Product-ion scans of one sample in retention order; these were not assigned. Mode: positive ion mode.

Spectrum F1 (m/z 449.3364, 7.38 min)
59.063 / 39
419.310 / 13
449.338 / 100

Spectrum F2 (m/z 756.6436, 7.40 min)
184.072 / 3
236.238 / 15
264.268 / 11
558.564 / 14
576.572 / 45
594.587 / 5
605.553 / 6
615.534 / 7
738.622 / 100
756.637 / 54

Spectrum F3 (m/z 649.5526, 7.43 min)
59.064 / 8
83.088 / 1
135.117 / 2
167.106 / 1
264.269 / 5
351.276 / 3
379.285 / 2
380.285 / 1
386.305 / 3
413.265 / 1
495.274 / 2
530.517 / 2
530.542 / 6
548.540 / 24
548.568 / 5
565.494 / 3
614.519 / 1
631.613 / 1
631.652 / 7
632.490 / 4
649.552 / 100

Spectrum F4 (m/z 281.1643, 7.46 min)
122.032 / 4
123.035 / 5
149.024 / 53
150.027 / 87
151.028 / 100
206.086 / 7
207.090 / 21
281.167 / 18

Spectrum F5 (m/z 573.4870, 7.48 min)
285.241 / 10
286.243 / 12
299.257 / 12
300.261 / 16
313.274 / 14
314.275 / 17
327.287 / 12
328.290 / 11
538.488 / 100
556.504 / 6

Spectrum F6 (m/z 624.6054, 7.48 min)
59.063 / 11
237.215 / 4
299.255 / 5
300.265 / 8
301.262 / 4
311.254 / 3
312.260 / 3
325.237 / 18
325.271 / 8
326.279 / 7
338.276 / 6
339.291 / 9
340.291 / 8
341.292 / 10
353.273 / 52
381.301 / 30
519.436 / 4
547.469 / 28
589.514 / 51
606.590 / 4
607.524 / 13
624.597 / 100

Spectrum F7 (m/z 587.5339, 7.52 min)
286.249 / 4
312.267 / 8
313.272 / 19
314.276 / 26
315.280 / 26
316.281 / 14
550.489 / 11
551.497 / 4
552.499 / 100
570.489 / 4

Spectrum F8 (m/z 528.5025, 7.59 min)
247.240 / 3
265.252 / 7
309.280 / 100
371.315 / 27
511.477 / 41
528.501 / 39

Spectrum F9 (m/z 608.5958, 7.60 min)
102.128 / 4
265.245 / 4
285.239 / 8
309.237 / 4
309.247 / 8
311.262 / 7
339.290 / 67
341.300 / 4
383.143 / 12
384.144 / 16
439.194 / 11
439.220 / 3
440.202 / 44
495.268 / 51
496.268 / 97
551.327 / 11
552.332 / 100
573.466 / 6
573.489 / 33
590.595 / 5
591.505 / 18
608.596 / 4

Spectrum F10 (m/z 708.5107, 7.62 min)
439.208 / 2
495.266 / 13
551.331 / 19
607.393 / 28
663.456 / 53
708.511 / 100

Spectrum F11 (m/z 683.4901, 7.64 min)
497.278 / 5
498.262 / 3
553.337 / 6
554.337 / 9
609.399 / 10
610.400 / 19
665.465 / 5
666.465 / 100
683.496 / 22

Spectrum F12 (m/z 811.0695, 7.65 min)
184.074 / 30
383.364 / 5
606.562 / 4
626.587 / 21
627.579 / 64
627.612 / 10
628.588 / 5
630.624 / 5
648.634 / 15
649.621 / 7
669.573 / 8
670.570 / 9
670.605 / 9
751.572 / 100
751.612 / 26
752.519 / 5
752.549 / 3
752.585 / 32
787.667 / 8
792.672 / 7
808.596 / 18

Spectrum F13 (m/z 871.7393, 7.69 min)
184.073 / 12
813.683 / 100
871.734 / 21

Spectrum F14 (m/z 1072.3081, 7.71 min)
221.083 / 1
223.063 / 1
267.000 / 1
281.051 / 4
297.080 / 1
341.017 / 4
355.068 / 15
371.100 / 14
415.039 / 1
429.088 / 9
445.120 / 9
503.110 / 5
519.143 / 2
577.123 / 1
593.156 / 1
664.463 / 1
815.233 / 1
1037.272 / 9
1072.308 / 100

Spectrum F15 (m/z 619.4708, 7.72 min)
337.272 / 10
339.292 / 18
527.485 / 14
545.494 / 5
601.521 / 100
619.468 / 35

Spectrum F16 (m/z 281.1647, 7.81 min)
121.028 / 4
123.037 / 3
149.023 / 54
150.027 / 78
151.029 / 100
205.086 / 5
206.094 / 10
207.092 / 18
281.168 / 23

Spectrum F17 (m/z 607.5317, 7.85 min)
233.221 / 7
262.251 / 5
263.235 / 5
263.264 / 4
313.276 / 8
325.274 / 19
327.061 / 8
327.297 / 6
337.279 / 6
339.287 / 69
353.300 / 8
383.142 / 11
439.198 / 9
495.268 / 25
495.288 / 13
515.486 / 5
551.324 / 16
551.345 / 6
551.498 / 4
589.518 / 100
589.558 / 45
607.533 / 72

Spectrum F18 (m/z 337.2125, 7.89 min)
59.063 / 100
201.047 / 3
236.145 / 3
279.095 / 6
337.216 / 66

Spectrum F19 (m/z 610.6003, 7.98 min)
59.061 / 3
270.251 / 7
311.254 / 16
311.273 / 13
313.275 / 23
326.307 / 11
326.968 / 5
337.276 / 7
339.293 / 65
341.308 / 11
354.336 / 9
355.075 / 12
575.506 / 100
577.524 / 12
592.595 / 9
593.535 / 10

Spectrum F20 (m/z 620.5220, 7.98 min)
224.238 / 4
236.238 / 39
254.248 / 6
264.269 / 6
572.578 / 3
584.577 / 13
602.589 / 100

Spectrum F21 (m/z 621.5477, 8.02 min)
236.238 / 24
237.240 / 16
254.247 / 4
265.252 / 4
339.290 / 54
585.582 / 12
603.586 / 100
621.552 / 67

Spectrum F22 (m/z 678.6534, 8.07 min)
59.062 / 11
265.253 / 5
285.256 / 4
303.276 / 4
304.273 / 9
305.276 / 4
339.289 / 28
340.293 / 39
341.297 / 25
353.268 / 5
377.301 / 11
378.310 / 26
379.295 / 43
381.299 / 29
580.535 / 7
601.518 / 20
602.587 / 5
643.559 / 70
660.627 / 4
661.461 / 7
661.568 / 82
678.652 / 100

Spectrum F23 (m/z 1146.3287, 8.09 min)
221.084 / 1
267.000 / 1
281.050 / 3
295.105 / 1
297.082 / 1
341.019 / 4
355.070 / 12
371.102 / 11
415.040 / 1
429.090 / 11
445.121 / 8
503.107 / 4
519.139 / 2
577.127 / 1
741.187 / 1
889.242 / 1
1095.267 / 1
1111.292 / 11
1146.332 / 100

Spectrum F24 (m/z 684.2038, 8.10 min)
147.066 / 1
207.032 / 3
221.084 / 5
267.000 / 2
281.050 / 3
295.102 / 1
341.018 / 17
355.070 / 11
400.983 / 2
429.089 / 27
489.056 / 1
684.204 / 100

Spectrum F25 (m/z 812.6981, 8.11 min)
184.073 / 18
614.618 / 3
627.535 / 16
632.638 / 53
650.642 / 100
671.599 / 8

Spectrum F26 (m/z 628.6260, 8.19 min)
262.253 / 18
327.292 / 10
328.295 / 16
329.296 / 13
339.289 / 8
340.294 / 16
341.296 / 13
411.348 / 11
439.380 / 6
593.544 / 100
610.594 / 8
611.552 / 8

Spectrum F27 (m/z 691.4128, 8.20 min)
301.142 / 27
340.294 / 3
413.267 / 100
656.570 / 7
674.560 / 9
691.422 / 28

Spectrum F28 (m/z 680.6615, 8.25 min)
439.203 / 4
495.263 / 16
551.330 / 19
607.392 / 30
663.455 / 100

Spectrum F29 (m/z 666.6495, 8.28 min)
313.274 / 4
314.280 / 5
315.280 / 3
339.289 / 4
340.292 / 8
341.301 / 10
342.307 / 10
343.314 / 5
364.294 / 6
365.299 / 6
366.310 / 4
367.301 / 6
392.326 / 5
393.328 / 3
630.554 / 4
631.558 / 100
649.568 / 28

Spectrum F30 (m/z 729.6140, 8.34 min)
59.065 / 10
95.090 / 6
329.222 / 15
329.238 / 18
383.323 / 37
384.300 / 6
384.327 / 24
403.264 / 10
443.366 / 7
463.288 / 7
624.528 / 20
669.502 / 21
669.530 / 68
669.554 / 100
670.487 / 8
671.532 / 29
671.572 / 23
694.483 / 6
694.586 / 30
694.620 / 9
712.490 / 13
712.571 / 42

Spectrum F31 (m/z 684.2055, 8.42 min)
147.065 / 1
207.031 / 3
221.084 / 4
267.001 / 2
281.050 / 3
295.097 / 1
341.017 / 15
355.070 / 9
400.976 / 1
400.989 / 1
415.035 / 1
429.089 / 24
445.120 / 1
489.055 / 1
666.641 / 2
682.018 / 1
684.203 / 100

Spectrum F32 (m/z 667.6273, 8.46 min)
339.290 / 34
340.294 / 34
367.322 / 31
368.326 / 39
632.571 / 100
650.582 / 15

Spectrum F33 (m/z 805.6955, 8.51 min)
143.115 / 2
143.152 / 6
184.071 / 10
370.345 / 2
413.266 / 8
414.268 / 9
415.275 / 10
430.341 / 3
522.460 / 3
536.444 / 3
620.560 / 3
671.568 / 5
671.601 / 2
723.566 / 6
723.593 / 4
743.490 / 2
743.558 / 9
745.495 / 23
745.563 / 3
787.751 / 2
788.643 / 2
805.684 / 100

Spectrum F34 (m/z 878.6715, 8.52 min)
184.078 / 3
451.408 / 6
561.452 / 3
577.522 / 8
578.517 / 8
579.529 / 10
601.519 / 5
605.539 / 5
615.501 / 5
689.648 / 4
737.645 / 100
818.497 / 5
818.575 / 5
819.622 / 16
843.682 / 5
843.717 / 7

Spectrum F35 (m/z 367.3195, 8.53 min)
83.087 / 1
88.113 / 38
89.116 / 15
95.086 / 1
275.277 / 1
293.278 / 2
367.320 / 100

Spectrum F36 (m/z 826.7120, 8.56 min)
264.267 / 8
278.284 / 9
292.303 / 3
628.641 / 12
646.651 / 44
664.664 / 5
808.702 / 100
826.704 / 88

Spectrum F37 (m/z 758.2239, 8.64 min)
147.067 / 1
184.070 / 1
207.034 / 1
221.082 / 2
267.003 / 1
281.050 / 14
295.102 / 1
326.970 / 1
341.018 / 6
355.071 / 4
369.118 / 1
400.984 / 1
415.033 / 5
429.086 / 8
475.012 / 1
503.105 / 10
617.547 / 1
758.222 / 100

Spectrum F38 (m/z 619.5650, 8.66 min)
239.257 / 5
250.251 / 26
251.254 / 17
252.269 / 14
264.267 / 100
265.271 / 95
278.288 / 4
279.287 / 10
282.280 / 14
283.278 / 11
283.295 / 5
355.377 / 6
589.620 / 20
601.609 / 50

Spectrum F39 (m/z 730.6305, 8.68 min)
184.073 / 6
325.272 / 4
339.283 / 6
353.312 / 4
357.316 / 4
367.336 / 3
397.335 / 3
431.345 / 5
445.366 / 9
644.621 / 3
644.646 / 4
644.669 / 3
648.623 / 3
672.626 / 3
672.651 / 5
695.601 / 39
695.625 / 13
697.573 / 11
713.547 / 3
713.606 / 44
713.661 / 4
730.627 / 100

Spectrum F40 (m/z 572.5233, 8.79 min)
67.060 / 4
88.110 / 6
111.041 / 5
113.060 / 12
129.058 / 7
156.155 / 8
190.189 / 15
283.273 / 8
301.144 / 14
311.287 / 9
345.308 / 14
353.341 / 15
355.279 / 8
382.365 / 6
383.326 / 6
383.369 / 3
414.254 / 13
439.384 / 13
537.351 / 32
555.473 / 4
555.530 / 43
572.528 / 100

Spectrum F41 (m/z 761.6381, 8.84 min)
59.063 / 5
184.072 / 100
185.078 / 16
660.656 / 7

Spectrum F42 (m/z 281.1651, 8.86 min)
121.029 / 3
123.035 / 3
149.023 / 60
150.026 / 88
151.028 / 100
205.084 / 4
206.091 / 7
207.092 / 20
281.169 / 24

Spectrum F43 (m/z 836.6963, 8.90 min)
519.439 / 34
521.459 / 17
536.452 / 4
537.452 / 22
545.463 / 11
547.471 / 97
549.487 / 95
563.468 / 14
564.470 / 7
565.484 / 15
573.491 / 19
575.501 / 57
576.514 / 4
577.510 / 11
591.499 / 15
593.513 / 4
603.529 / 11
651.539 / 15
672.629 / 11
783.688 / 9
801.696 / 100
819.703 / 34

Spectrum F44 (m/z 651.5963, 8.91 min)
264.268 / 28
265.272 / 21
282.279 / 5
283.282 / 3
603.626 / 4
615.626 / 14
633.637 / 100

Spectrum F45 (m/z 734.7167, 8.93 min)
59.062 / 6
184.073 / 8
381.296 / 3
409.347 / 3
435.344 / 6
437.372 / 4
463.377 / 4
480.506 / 1
491.405 / 5
519.442 / 2
547.461 / 4
547.485 / 2
601.508 / 2
615.626 / 2
629.531 / 2
633.633 / 8
658.624 / 1
658.653 / 2
698.676 / 2
699.621 / 5
717.612 / 2
734.715 / 100

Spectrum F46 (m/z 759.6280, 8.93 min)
184.071 / 22
185.070 / 5
281.056 / 11
282.046 / 6
341.016 / 8
342.014 / 13
430.098 / 20
435.349 / 15
436.347 / 6
437.370 / 5
504.116 / 7
674.563 / 12
674.602 / 9
674.621 / 9
699.481 / 7
699.582 / 14
699.601 / 9
701.596 / 9
701.621 / 9
742.604 / 14
742.663 / 5
759.626 / 100

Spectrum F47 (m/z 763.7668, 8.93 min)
59.063 / 5
88.112 / 12
101.111 / 3
184.073 / 3
185.083 / 2
264.271 / 1
447.334 / 4
578.490 / 1
578.510 / 6
578.530 / 4
655.553 / 1
658.623 / 3
658.661 / 16
676.658 / 8
703.538 / 1
728.618 / 4
729.570 / 6
745.608 / 2
746.686 / 3
761.211 / 4
761.258 / 4
763.765 / 100

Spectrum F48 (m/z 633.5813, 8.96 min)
135.115 / 4
237.239 / 4
252.264 / 5
253.270 / 12
264.270 / 100
265.271 / 77
282.279 / 15
283.284 / 12
603.614 / 4
603.638 / 8
615.624 / 46

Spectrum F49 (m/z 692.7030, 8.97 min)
59.062 / 6
299.279 / 4
301.142 / 22
302.147 / 13
317.290 / 4
341.300 / 8
363.289 / 2
369.343 / 8
391.316 / 4
413.266 / 43
414.271 / 67
577.512 / 11
577.533 / 5
634.653 / 2
657.564 / 4
657.597 / 13
672.622 / 5
674.671 / 12
675.596 / 8
675.644 / 2
692.701 / 100

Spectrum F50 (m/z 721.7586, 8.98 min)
339.290 / 21
340.293 / 20
397.275 / 7
421.368 / 16
422.372 / 28
686.619 / 100
704.627 / 15

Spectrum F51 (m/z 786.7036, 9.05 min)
88.113 / 11
184.072 / 54
506.448 / 3
532.473 / 5
601.525 / 3
699.606 / 5
726.598 / 4
784.050 / 2
784.094 / 3
786.693 / 100

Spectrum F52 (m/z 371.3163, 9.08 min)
59.062 / 31
84.079 / 7
88.109 / 11
93.070 / 2
101.066 / 22
111.042 / 35
129.053 / 38
141.096 / 3
147.070 / 40
166.949 / 13
166.960 / 3
241.170 / 4
241.189 / 8
259.198 / 8
268.974 / 51
356.219 / 18
371.316 / 100

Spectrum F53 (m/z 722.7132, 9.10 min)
59.063 / 3
265.253 / 3
409.333 / 4
423.349 / 100
522.524 / 8
603.534 / 60
617.555 / 4
687.620 / 8
705.607 / 5
722.711 / 34

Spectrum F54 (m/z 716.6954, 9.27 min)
59.063 / 12
575.508 / 2
575.528 / 1
601.525 / 1
609.271 / 1
681.608 / 1
698.582 / 1
699.592 / 2
699.614 / 1
716.693 / 100

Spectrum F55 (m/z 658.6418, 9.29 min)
360.352 / 14
640.629 / 100
658.648 / 28

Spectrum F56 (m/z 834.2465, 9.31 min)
221.085 / 2
281.052 / 4
283.049 / 2
339.290 / 2
341.018 / 2
342.021 / 1
355.074 / 9
356.075 / 5
357.068 / 6
400.987 / 1
417.036 / 1
430.095 / 1
431.086 / 1
505.107 / 2
535.434 / 5
535.458 / 2
575.489 / 2
575.512 / 3
579.126 / 3
603.536 / 14
831.583 / 2
834.238 / 100

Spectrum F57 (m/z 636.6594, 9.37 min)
268.300 / 15
286.310 / 3
313.274 / 1
337.273 / 1
339.290 / 1
368.389 / 6
601.521 / 3
618.654 / 22
619.531 / 1
619.635 / 1
636.665 / 100

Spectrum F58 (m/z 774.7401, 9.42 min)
184.072 / 6
264.268 / 8
284.304 / 4
302.300 / 4
367.318 / 4
393.332 / 3
449.404 / 4
502.500 / 4
504.519 / 9
505.429 / 26
522.523 / 100
531.440 / 3
533.465 / 4
535.483 / 3
536.509 / 3
540.535 / 20
545.463 / 5
603.518 / 3
739.658 / 45
756.720 / 61
757.668 / 23

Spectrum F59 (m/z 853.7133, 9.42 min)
259.208 / 8
339.286 / 4
536.479 / 6
538.491 / 5
551.476 / 5
552.454 / 5
553.447 / 6
554.460 / 20
563.486 / 5
563.509 / 5
564.506 / 24
565.517 / 5
566.519 / 7
571.471 / 8
577.517 / 63
578.520 / 100
579.461 / 8
580.472 / 22
591.535 / 13
592.532 / 30
818.719 / 5
836.716 / 24

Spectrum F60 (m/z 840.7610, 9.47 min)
494.429 / 21
495.419 / 5
495.439 / 6
521.461 / 7
534.486 / 17
549.486 / 44
551.501 / 100
552.500 / 5
558.480 / 11
560.505 / 11
566.490 / 11
567.489 / 18
569.451 / 10
579.540 / 9
586.504 / 5
623.484 / 6
655.554 / 5
763.504 / 6
805.725 / 9
823.682 / 11
823.717 / 5
823.748 / 10

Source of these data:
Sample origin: Homo sapiens
Strain: HuH-7 Lok
Method: positive mode QTOF lipidomics
Treatment: oleic acid 200 uM
Medium: delipidated serum DMEM
Genotype: non-targeting shRNA control
Time: 24 h
Material: cultured hepatoma cells
Data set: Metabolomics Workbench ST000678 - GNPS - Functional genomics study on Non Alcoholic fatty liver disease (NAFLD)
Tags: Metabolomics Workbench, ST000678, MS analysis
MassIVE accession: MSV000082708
